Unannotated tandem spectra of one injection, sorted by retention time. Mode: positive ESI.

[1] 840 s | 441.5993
peak_list <- data.frame(mz_values = c(132.9445, 147.0165, 149.1001, 159.0491, 175.0898, 189.0753, 191.0453, 216.1036, 233.0571, 235.0204, 247.0606, 257.0701, 259.1605, 267.1687, 285.2031, 287.1167, 299.2079, 405.2797, 406.3306, 423.2468, 424.3545, 425.3806),
  intensity_values = c(21, 38, 34, 22, 28, 43, 30, 23, 34, 30, 26, 28, 34, 24, 22, 65, 25, 36, 24, 100, 51, 48))

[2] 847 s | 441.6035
peak_list <- data.frame(mz_values = c(144.9844, 146.0529, 149.0344, 173.1239, 175.1774, 190.0477, 215.0322, 229.0850, 241.1673, 269.0983, 285.1671, 287.0855, 315.1415, 396.1822, 405.2095, 406.3338, 410.1644, 411.1656, 422.2736, 423.2178, 424.3830, 425.3209),
  intensity_values = c(18, 15, 15, 13, 19, 16, 17, 13, 14, 13, 16, 16, 17, 15, 26, 13, 16, 34, 26, 100, 28, 34))

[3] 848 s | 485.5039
peak_list <- data.frame(mz_values = c(200.1786, 245.9853, 255.1731, 287.2223, 315.1381, 342.1833, 358.0630, 373.2661, 379.1151, 394.4225, 410.3590, 421.2712, 429.1984, 442.3367, 448.3272, 466.2802, 467.2678, 468.3051, 469.3904, 475.0542, 475.8098, 477.1664),
  intensity_values = c(40, 60, 32, 43, 36, 48, 25, 46, 41, 52, 24, 37, 29, 51, 51, 100, 66, 65, 39, 40, 33, 40))

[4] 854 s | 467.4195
peak_list <- data.frame(mz_values = c(191.1468, 214.2454, 242.2026, 268.1225, 270.2581, 271.1655, 272.1259, 284.1154, 291.0218, 298.3008, 309.0991, 382.2995, 392.1077, 406.1395, 411.1253, 436.2970, 447.2239, 448.3430, 449.0889, 449.2930, 450.3687, 451.2972),
  intensity_values = c(10, 13, 100, 13, 96, 18, 14, 17, 12, 44, 13, 10, 12, 21, 14, 10, 13, 30, 14, 21, 23, 16))

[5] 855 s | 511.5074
peak_list <- data.frame(mz_values = c(255.1509, 256.2138, 257.1926, 282.1870, 283.2072, 311.2540, 324.3075, 325.2551, 365.9641, 369.1039, 442.2423, 451.1063, 452.2359, 465.1260, 469.8765, 475.3325, 477.3469, 479.1595, 480.2930, 493.3640, 494.4521, 495.3326),
  intensity_values = c(10, 100, 23, 14, 15, 12, 9, 9, 8, 6, 6, 8, 9, 9, 8, 7, 15, 12, 7, 14, 14, 12))

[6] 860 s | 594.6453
peak_list <- data.frame(mz_values = c(250.2117, 268.2064, 296.1705, 311.3033, 312.3165, 314.2077, 315.1602, 463.3030, 477.4094, 534.4384, 535.4007, 549.2690, 557.3820, 558.3535, 559.4498, 575.4249, 576.3911, 577.3804, 578.3113, 578.5381, 584.2969, 585.3090),
  intensity_values = c(26, 13, 20, 54, 9, 100, 43, 11, 8, 22, 16, 9, 7, 8, 10, 14, 52, 27, 15, 9, 24, 8))

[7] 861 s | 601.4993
peak_list <- data.frame(mz_values = c(261.2088, 277.0867, 279.1409, 307.2263, 308.2612, 323.1230, 324.2055, 527.3863, 543.2931, 544.7094, 555.2971, 557.2635, 558.3624, 559.3978, 565.2447, 570.3397, 573.2952, 574.3551, 582.4963, 583.3397, 584.3352, 585.3898),
  intensity_values = c(6, 8, 8, 7, 6, 100, 21, 9, 13, 6, 8, 7, 24, 10, 8, 7, 7, 7, 60, 24, 14, 13))

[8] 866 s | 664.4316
peak_list <- data.frame(mz_values = c(276.1469, 336.1024, 449.1712, 495.1161, 513.3719, 549.2234, 550.1249, 551.2856, 601.4303, 602.4069, 607.2784, 608.0509, 629.3495, 630.4675, 631.3195, 632.4228, 642.4596, 645.3995, 653.7097, 654.1792, 654.3903, 662.2912),
  intensity_values = c(30, 34, 27, 36, 24, 77, 28, 67, 26, 25, 72, 27, 33, 23, 29, 39, 28, 43, 37, 35, 54, 100))

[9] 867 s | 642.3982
peak_list <- data.frame(mz_values = c(232.0409, 253.9914, 456.1411, 465.1835, 505.1608, 516.0530, 558.4351, 569.2033, 584.3381, 603.2775, 622.3678, 623.2484, 624.3186, 625.3735, 626.4426, 631.0264, 631.2862, 631.6461, 631.8044, 632.2743, 633.8127, 640.5219),
  intensity_values = c(48, 43, 29, 31, 46, 30, 37, 46, 42, 28, 27, 27, 26, 28, 37, 31, 100, 87, 33, 56, 33, 33))

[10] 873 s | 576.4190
peak_list <- data.frame(mz_values = c(313.1785, 314.2264, 322.3095, 423.3223, 429.2035, 431.2993, 439.2110, 439.6733, 440.1881, 476.1781, 489.1742, 515.3206, 548.5000, 550.5032, 557.3782, 558.3698, 560.4575, 565.3164, 565.7701, 566.3085, 566.6765, 569.1841),
  intensity_values = c(6, 8, 19, 8, 7, 6, 9, 23, 11, 6, 9, 8, 10, 10, 11, 12, 19, 22, 100, 19, 16, 9))

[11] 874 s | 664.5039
peak_list <- data.frame(mz_values = c(321.2267, 336.1113, 337.1678, 491.3235, 495.1766, 505.3696, 549.1788, 550.1986, 551.2921, 552.2989, 607.2482, 608.2652, 629.3078, 630.3109, 634.4033, 644.4680, 645.3917, 646.4386, 647.3781, 654.7770, 659.4357, 662.2936),
  intensity_values = c(12, 48, 17, 20, 13, 13, 71, 45, 64, 25, 88, 33, 49, 23, 11, 15, 23, 35, 25, 14, 25, 100))

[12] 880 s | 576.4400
peak_list <- data.frame(mz_values = c(322.2457, 389.2341, 433.1449, 447.2681, 475.2338, 517.2249, 530.3721, 531.3877, 532.3546, 539.1689, 541.5239, 548.3129, 550.4871, 556.5186, 557.0789, 557.3542, 558.3380, 559.3713, 560.4779, 565.8022, 566.7679, 568.6045),
  intensity_values = c(58, 39, 38, 41, 35, 60, 36, 46, 67, 46, 46, 43, 39, 41, 35, 53, 98, 100, 55, 41, 42, 48))

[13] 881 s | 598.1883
peak_list <- data.frame(mz_values = c(250.1898, 251.1940, 268.2115, 296.2130, 313.1772, 314.1996, 315.1915, 321.1450, 329.1407, 371.1771, 578.3931),
  intensity_values = c(17, 5, 14, 12, 9, 100, 21, 15, 6, 22, 8))

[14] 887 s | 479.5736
peak_list <- data.frame(mz_values = c(138.9608, 195.0332, 196.9983, 197.1721, 198.0931, 257.9294, 268.9676, 282.2062, 298.1781, 339.0803, 353.1628, 362.2096, 378.3557, 397.3140, 409.1977, 448.2094, 448.4141, 449.4593, 460.3459, 461.3301, 462.3857, 463.3779),
  intensity_values = c(8, 7, 100, 23, 18, 6, 7, 8, 6, 7, 18, 6, 8, 7, 9, 5, 5, 6, 18, 6, 17, 10))

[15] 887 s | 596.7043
peak_list <- data.frame(mz_values = c(250.1892, 268.1754, 296.1826, 314.2363, 315.1838, 483.3550, 560.3864, 577.2159, 578.3763, 580.4618),
  intensity_values = c(21, 14, 18, 100, 13, 5, 6, 4, 13, 5))

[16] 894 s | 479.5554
peak_list <- data.frame(mz_values = c(195.1254, 197.0397, 198.0127, 239.0214, 270.9525, 281.9592, 353.2726, 355.0740, 360.1156, 382.4592, 387.2094, 396.2798, 396.4357, 414.2719, 418.4281, 420.2282, 430.3031, 432.2993, 451.2408, 460.4926, 461.3222, 462.3100),
  intensity_values = c(7, 100, 17, 5, 7, 6, 6, 8, 8, 6, 5, 5, 5, 6, 8, 9, 6, 8, 8, 10, 10, 10))

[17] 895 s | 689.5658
peak_list <- data.frame(mz_values = c(232.1001, 324.1469, 336.0358, 350.1578, 402.3351, 497.2325, 559.4291, 577.1719, 589.5222, 630.4606, 631.4907, 651.1981, 651.3825, 652.3323, 653.2608, 653.4693, 654.2624, 671.3593, 672.2758, 678.0239, 678.8105, 679.1981),
  intensity_values = c(28, 29, 45, 34, 31, 50, 29, 37, 27, 49, 36, 28, 36, 100, 58, 57, 36, 75, 30, 32, 62, 40))

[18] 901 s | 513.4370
peak_list <- data.frame(mz_values = c(196.9906, 198.1146, 213.0532, 234.0530, 243.0843, 255.0624, 256.1354, 265.1618, 283.2093, 311.0245, 323.3148, 371.2903, 386.3031, 427.2409, 453.1767, 456.1782, 469.1472, 471.5221, 476.0846, 483.2091, 497.0846, 511.3889),
  intensity_values = c(12, 11, 10, 15, 8, 60, 12, 6, 9, 11, 100, 16, 11, 7, 6, 11, 6, 17, 12, 6, 17, 14))

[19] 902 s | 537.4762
peak_list <- data.frame(mz_values = c(197.0506, 213.0597, 255.0825, 256.0557, 491.2538),
  intensity_values = c(20, 6, 100, 12, 13))

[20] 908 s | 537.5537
peak_list <- data.frame(mz_values = c(197.0393, 212.9991, 255.0887, 256.1220, 284.2621, 298.2671, 502.3766, 518.4390, 519.4799, 520.4266),
  intensity_values = c(16, 8, 100, 10, 9, 9, 4, 29, 10, 6))

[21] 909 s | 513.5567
peak_list <- data.frame(mz_values = c(255.1207, 256.0797, 256.2734, 283.1557, 295.2171, 323.2299, 327.0950, 328.1123, 380.2408, 397.0161, 422.3837, 452.3549, 461.2100, 469.2287, 470.2843, 472.2608, 476.1376, 477.2755, 478.3634, 494.3308, 495.2648, 496.2996),
  intensity_values = c(10, 16, 7, 16, 11, 100, 21, 12, 8, 9, 7, 9, 6, 17, 8, 7, 16, 41, 7, 14, 54, 7))

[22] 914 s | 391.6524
peak_list <- data.frame(mz_values = c(146.9839, 148.9504, 167.0315, 173.0157, 198.0480, 199.0947, 210.9971, 225.0398, 237.0590, 247.0243, 251.0895, 265.0834, 266.1412, 267.0989, 268.1228, 269.0746, 277.1431, 278.9805, 293.1608, 307.1383, 308.1570, 321.0739),
  intensity_values = c(8, 12, 6, 32, 5, 6, 7, 7, 7, 8, 9, 100, 70, 40, 8, 6, 5, 7, 8, 12, 6, 5))

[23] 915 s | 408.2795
peak_list <- data.frame(mz_values = c(226.1223, 227.0751, 240.1431, 255.1202, 268.0894, 269.0634, 283.1451, 294.1665, 308.1921, 322.2212, 336.1975, 350.2336, 351.2356, 352.2692, 364.2234, 365.2691, 366.2430, 367.2276, 380.2329, 381.2625, 390.2696, 391.2303),
  intensity_values = c(31, 5, 26, 7, 25, 9, 6, 8, 8, 10, 5, 100, 36, 6, 34, 14, 91, 25, 35, 12, 35, 11))

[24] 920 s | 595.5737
peak_list <- data.frame(mz_values = c(255.0802, 256.0978, 271.0667, 313.1117, 314.0911, 576.3103),
  intensity_values = c(25, 4, 16, 100, 11, 6))

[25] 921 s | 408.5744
peak_list <- data.frame(mz_values = c(162.0215, 175.0748, 190.0188, 226.1300, 240.1214, 242.0788, 250.0697, 268.1088, 282.1041, 283.0985, 308.2026, 336.3175, 350.2128, 351.2400, 363.1757, 364.2351, 366.2427, 367.2613, 380.2708, 389.1011, 390.2545, 391.2376),
  intensity_values = c(9, 9, 14, 40, 13, 11, 9, 28, 9, 20, 12, 12, 100, 24, 11, 47, 73, 27, 34, 15, 32, 51))

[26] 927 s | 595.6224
peak_list <- data.frame(mz_values = c(255.0604, 271.1003, 313.1360, 314.1027, 317.1414, 318.0952, 576.4095),
  intensity_values = c(31, 17, 100, 14, 83, 13, 8))

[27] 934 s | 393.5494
peak_list <- data.frame(mz_values = c(199.0455, 211.0796, 213.1008, 225.1117, 249.1385, 251.1166, 267.1116, 268.0936, 269.1123, 270.1298, 283.1448, 309.1413, 335.1941, 336.1576, 375.2694),
  intensity_values = c(11, 6, 5, 6, 4, 11, 19, 100, 37, 7, 6, 7, 16, 4, 5))

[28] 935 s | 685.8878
peak_list <- data.frame(mz_values = c(405.0607, 493.4618, 512.3343, 515.3522, 518.2068, 533.2095, 546.4905, 552.7092, 580.9282, 596.3345, 613.4594, 629.0846, 631.3031, 633.4285, 640.2646, 653.4598, 655.3685, 666.4656, 668.4440, 669.2853, 670.4280, 676.3045),
  intensity_values = c(16, 14, 7, 100, 8, 10, 10, 12, 8, 9, 11, 10, 18, 9, 42, 8, 11, 15, 14, 11, 10, 9))

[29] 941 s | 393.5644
peak_list <- data.frame(mz_values = c(199.0792, 211.0928, 251.1030, 267.1185, 268.1351, 269.1006, 270.1328, 283.1837, 291.1039, 309.1541, 335.1700, 336.2263, 375.2293),
  intensity_values = c(10, 7, 6, 19, 100, 34, 6, 4, 5, 6, 15, 5, 4))

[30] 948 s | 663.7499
peak_list <- data.frame(mz_values = c(336.1061, 449.1553, 495.2123, 496.2276, 549.2640, 551.2385, 552.2338, 553.2483, 607.2616, 608.2916),
  intensity_values = c(11, 6, 23, 14, 14, 71, 31, 4, 100, 29))

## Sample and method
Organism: Fungi
MS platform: amaZon X
Preparation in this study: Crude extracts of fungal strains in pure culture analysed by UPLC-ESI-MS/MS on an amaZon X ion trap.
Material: crude extract of pure fungal culture
Method: UPLC-ESI-MS/MS, amaZon X
Setting: root endosphere isolate
Data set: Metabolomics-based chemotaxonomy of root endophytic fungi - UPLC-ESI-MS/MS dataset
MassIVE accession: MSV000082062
